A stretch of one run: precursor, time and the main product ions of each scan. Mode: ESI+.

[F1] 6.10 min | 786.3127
105.031 (345), 160.992 (128), 163.075 (291), 165.066 (69), 179.002 (166), 253.024 (77), 278.176 (69), 279.158 (77), 322.057 (155), 357.216 (75), 365.139 (99), 409.271 (75), 443.073 (75), 444.096 (999), 445.099 (305), 446.100 (160), 462.110 (599), 463.113 (179), 502.799 (75), 572.842 (72), 576.655 (69), 664.264 (72)

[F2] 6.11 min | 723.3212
105.035 (20), 141.070 (22), 163.071 (32), 165.122 (19), 173.127 (36), 183.098 (32), 211.136 (19), 213.172 (22), 238.058 (19), 243.129 (20), 251.193 (19), 334.184 (23), 365.130 (51), 380.151 (23), 381.109 (999), 382.113 (317), 382.714 (24), 383.111 (113), 384.101 (24), 407.307 (19), 418.909 (21), 513.556 (22)

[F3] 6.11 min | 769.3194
105.032 (89), 144.078 (52), 155.097 (52), 160.992 (91), 163.074 (118), 179.003 (141), 197.010 (104), 222.145 (58), 225.157 (54), 313.174 (50), 323.081 (68), 377.724 (50), 381.102 (79), 384.727 (52), 427.105 (999), 428.110 (319), 429.111 (100), 431.091 (62), 445.115 (182), 446.116 (68), 643.197 (50), 696.936 (52)

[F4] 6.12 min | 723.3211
213.980 (16), 222.124 (17), 233.184 (15), 277.096 (15), 277.334 (19), 282.270 (17), 295.233 (15), 315.194 (16), 325.119 (15), 333.175 (17), 379.151 (15), 381.110 (999), 382.114 (319), 383.107 (139), 384.110 (37), 439.179 (17), 453.689 (17), 480.218 (17), 546.660 (17), 548.796 (17), 555.257 (29), 555.758 (25)

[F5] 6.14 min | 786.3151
105.032 (307), 163.077 (244), 179.001 (142), 197.012 (191), 211.070 (89), 215.026 (142), 227.062 (79), 241.998 (82), 275.094 (79), 322.059 (96), 340.077 (122), 381.109 (145), 391.241 (102), 407.231 (86), 443.871 (86), 444.095 (864), 445.103 (119), 446.093 (122), 462.107 (999), 617.307 (89), 692.267 (86), 769.782 (89)

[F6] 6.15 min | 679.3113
106.038 (12), 124.080 (15), 133.084 (14), 139.077 (14), 309.197 (13), 319.194 (26), 337.105 (427), 337.209 (19), 338.108 (89), 339.114 (14), 349.186 (10), 365.136 (999), 366.139 (201), 367.144 (15), 524.318 (10)

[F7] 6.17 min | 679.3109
117.068 (20), 129.077 (19), 133.089 (19), 146.100 (22), 146.119 (17), 175.098 (18), 177.111 (27), 221.141 (18), 309.214 (22), 315.123 (18), 319.206 (24), 337.105 (469), 338.108 (126), 339.108 (22), 365.136 (999), 365.364 (19), 366.139 (239), 367.138 (109), 368.139 (40), 457.534 (20), 635.250 (20), 677.398 (22)

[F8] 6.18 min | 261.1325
135.119 (730), 141.990 (807), 160.986 (999), 177.137 (615), 183.096 (768), 201.938 (807), 215.180 (845), 239.050 (807), 245.042 (768), 245.228 (576)

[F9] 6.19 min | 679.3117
121.100 (22), 133.087 (26), 205.116 (22), 232.187 (22), 319.197 (22), 337.105 (615), 338.108 (100), 339.104 (33), 340.112 (22), 364.958 (22), 365.136 (999), 365.223 (22), 366.138 (282), 367.140 (51), 371.260 (23), 500.337 (25), 513.602 (25), 595.238 (22), 641.686 (22), 675.369 (22), 677.370 (30), 677.451 (28)

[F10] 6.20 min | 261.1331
99.084 (532), 121.095 (555), 123.112 (511), 127.111 (444), 135.092 (599), 137.138 (555), 176.149 (555), 177.121 (488), 203.179 (577), 219.209 (621), 223.115 (466), 225.136 (466), 225.160 (599), 239.106 (488), 243.154 (422), 245.226 (999), 257.156 (577)

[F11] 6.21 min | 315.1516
91.056 (61), 92.058 (69), 99.084 (76), 105.033 (292), 106.038 (51), 137.135 (56), 149.026 (109), 149.059 (999), 149.136 (56), 150.065 (282), 151.078 (53), 179.005 (53), 179.181 (61), 193.161 (61), 195.097 (69), 201.061 (61), 213.111 (58), 245.232 (94), 250.057 (64), 253.088 (66), 273.185 (109), 293.173 (61)

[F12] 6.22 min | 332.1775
75.051 (58), 75.063 (50), 91.051 (53), 105.033 (274), 106.035 (77), 123.044 (53), 127.955 (46), 146.988 (46), 149.025 (41), 149.060 (999), 150.065 (178), 151.993 (48), 152.062 (50), 160.115 (70), 207.211 (46), 221.109 (62), 251.231 (62), 295.049 (48), 312.194 (50), 313.703 (67), 315.187 (48), 328.001 (53)

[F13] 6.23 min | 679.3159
107.089 (24), 125.095 (26), 199.092 (26), 220.134 (26), 229.808 (25), 247.160 (26), 251.821 (29), 278.176 (27), 290.863 (26), 321.206 (26), 332.192 (29), 335.006 (27), 337.104 (374), 338.109 (144), 358.428 (28), 365.135 (999), 365.273 (31), 366.068 (25), 366.140 (162), 367.142 (52), 472.278 (29), 663.690 (26)

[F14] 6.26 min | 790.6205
133.082 (98), 183.080 (98), 183.171 (106), 195.072 (102), 202.074 (102), 210.146 (94), 227.199 (999), 228.216 (157), 234.178 (98), 241.105 (98), 257.063 (94), 272.229 (98), 320.223 (106), 321.145 (106), 492.248 (136), 516.765 (102), 575.300 (98), 587.227 (98), 591.358 (102), 671.798 (106), 773.516 (123), 774.575 (106)

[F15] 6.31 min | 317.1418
105.034 (329), 149.060 (999), 150.063 (238), 151.151 (72), 165.127 (69), 175.103 (81), 177.068 (78), 181.019 (72), 240.038 (63), 251.052 (72), 262.061 (75), 280.229 (48), 283.029 (60), 284.191 (69), 297.115 (60), 297.336 (51)

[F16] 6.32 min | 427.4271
115.104 (19), 132.994 (20), 142.064 (17), 177.116 (32), 226.152 (20), 227.253 (18), 251.193 (20), 256.267 (26), 263.117 (20), 270.130 (26), 293.211 (32), 314.880 (19), 321.059 (20), 323.078 (18), 324.325 (999), 325.327 (199), 326.334 (47), 329.685 (21), 339.131 (20), 376.411 (20), 388.022 (21), 404.991 (21)

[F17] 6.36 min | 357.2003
99.076 (57), 105.034 (387), 114.148 (55), 119.048 (90), 120.050 (45), 128.144 (52), 137.982 (52), 163.076 (999), 164.083 (107), 176.085 (47), 177.092 (202), 178.099 (60), 183.133 (52), 185.157 (65), 227.169 (62), 295.221 (100), 343.156 (55), 355.134 (50), 355.245 (57)

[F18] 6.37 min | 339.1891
105.031 (57), 113.961 (46), 123.119 (52), 142.938 (42), 149.095 (50), 151.107 (40), 163.074 (38), 163.143 (40), 165.130 (42), 203.186 (48), 230.140 (46), 239.977 (46), 257.223 (44), 295.228 (36), 296.273 (50), 301.148 (59), 307.221 (44), 309.249 (42), 337.105 (999), 337.268 (44)

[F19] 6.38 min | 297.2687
95.084 (49), 105.033 (49), 109.101 (55), 121.098 (45), 135.117 (53), 141.127 (165), 161.128 (49), 163.143 (75), 169.159 (239), 170.162 (90), 183.137 (999), 184.140 (210), 233.225 (72), 239.236 (40), 251.236 (716), 252.240 (177), 257.246 (90), 275.252 (52), 279.232 (101), 280.236 (76), 281.241 (45), 295.229 (48)

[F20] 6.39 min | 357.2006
105.034 (585), 119.048 (216), 163.075 (999), 177.088 (176), 218.083 (54), 308.327 (57), 308.355 (62), 338.293 (54), 338.336 (94), 339.332 (37), 340.337 (54), 355.278 (65)

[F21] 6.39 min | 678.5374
133.086 (80), 163.110 (60), 177.113 (78), 191.141 (53), 199.120 (62), 205.118 (49), 243.147 (62), 249.171 (53), 265.166 (80), 303.178 (53), 330.964 (51), 337.106 (853), 338.104 (152), 340.109 (51), 365.135 (999), 366.137 (243), 367.148 (72), 379.145 (78), 389.222 (55), 394.437 (62), 661.450 (156), 675.286 (68)

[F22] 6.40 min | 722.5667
102.063 (363), 121.069 (311), 133.095 (325), 160.120 (350), 163.108 (311), 177.111 (325), 191.110 (337), 262.160 (337), 273.214 (350), 341.181 (311), 353.205 (311), 365.135 (896), 379.153 (999), 380.154 (428), 386.786 (311), 426.209 (311), 465.895 (325), 471.681 (325), 604.354 (350), 621.358 (325), 705.479 (700), 706.480 (467)

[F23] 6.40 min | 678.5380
109.061 (53), 128.061 (53), 133.087 (113), 146.092 (51), 149.097 (69), 165.066 (53), 175.087 (67), 177.119 (59), 219.129 (55), 221.140 (65), 244.103 (55), 244.172 (53), 276.157 (103), 337.105 (634), 338.110 (103), 339.176 (53), 365.135 (999), 366.138 (241), 379.150 (97), 457.904 (61), 661.453 (113), 662.453 (55)

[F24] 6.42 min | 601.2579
96.091 (127), 102.068 (114), 111.116 (114), 133.083 (114), 174.073 (131), 177.110 (110), 188.101 (118), 199.123 (127), 205.092 (110), 211.130 (149), 261.108 (193), 320.241 (127), 350.681 (131), 365.135 (999), 366.138 (307), 379.167 (114), 393.194 (136), 583.455 (158), 589.001 (136), 593.919 (223), 594.412 (175), 598.382 (166)

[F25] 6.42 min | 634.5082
107.085 (159), 116.061 (172), 139.117 (172), 147.077 (166), 168.107 (185), 169.109 (178), 177.108 (166), 188.104 (159), 229.137 (172), 247.206 (395), 255.145 (159), 265.166 (236), 283.822 (159), 291.227 (210), 323.733 (178), 335.258 (210), 337.104 (528), 343.208 (159), 365.138 (236), 415.218 (166), 617.422 (999), 618.429 (337)

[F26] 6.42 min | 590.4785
131.071 (185), 133.085 (445), 147.079 (178), 187.116 (157), 188.099 (157), 205.007 (157), 209.121 (157), 221.137 (192), 250.806 (192), 265.162 (157), 291.229 (287), 309.198 (157), 337.204 (192), 365.130 (308), 410.777 (171), 424.425 (185), 447.273 (281), 467.334 (157), 553.412 (178), 569.539 (178), 573.398 (999), 574.393 (198)

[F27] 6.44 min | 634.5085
91.050 (517), 131.071 (428), 133.086 (856), 146.093 (553), 177.113 (535), 185.070 (428), 190.122 (464), 199.120 (446), 210.115 (500), 221.138 (678), 228.144 (428), 247.208 (446), 261.109 (428), 276.153 (820), 311.168 (428), 337.104 (535), 338.966 (428), 365.143 (981), 491.283 (535), 617.425 (999), 618.437 (606), 630.907 (464)

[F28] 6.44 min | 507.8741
125.097 (707), 170.088 (396), 209.072 (396), 213.160 (379), 221.135 (707), 248.891 (396), 253.222 (844), 259.114 (414), 335.672 (465), 355.111 (482), 389.763 (431), 414.760 (414), 417.236 (396), 417.746 (379), 421.220 (414), 444.290 (379), 462.853 (534), 472.822 (379), 487.342 (999), 505.355 (603), 505.864 (689), 506.356 (551)

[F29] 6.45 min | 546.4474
133.086 (245), 165.089 (109), 177.112 (195), 211.134 (80), 212.135 (77), 235.129 (118), 247.145 (83), 247.203 (106), 291.232 (112), 292.246 (77), 335.257 (98), 337.105 (500), 337.244 (80), 338.109 (98), 359.205 (118), 403.233 (485), 404.237 (177), 449.316 (89), 476.882 (77), 476.934 (77), 529.374 (999), 530.373 (325)

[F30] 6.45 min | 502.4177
121.063 (105), 122.066 (74), 130.085 (86), 133.070 (77), 133.088 (132), 144.083 (89), 195.100 (68), 209.075 (86), 210.126 (68), 241.211 (160), 265.163 (86), 291.148 (80), 291.233 (252), 301.206 (74), 335.266 (129), 359.208 (449), 361.220 (68), 380.279 (68), 384.244 (74), 414.157 (80), 485.345 (999), 486.342 (387)

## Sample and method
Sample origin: Homo sapiens
Instrument: maXis
Material: skin swab
Dataset: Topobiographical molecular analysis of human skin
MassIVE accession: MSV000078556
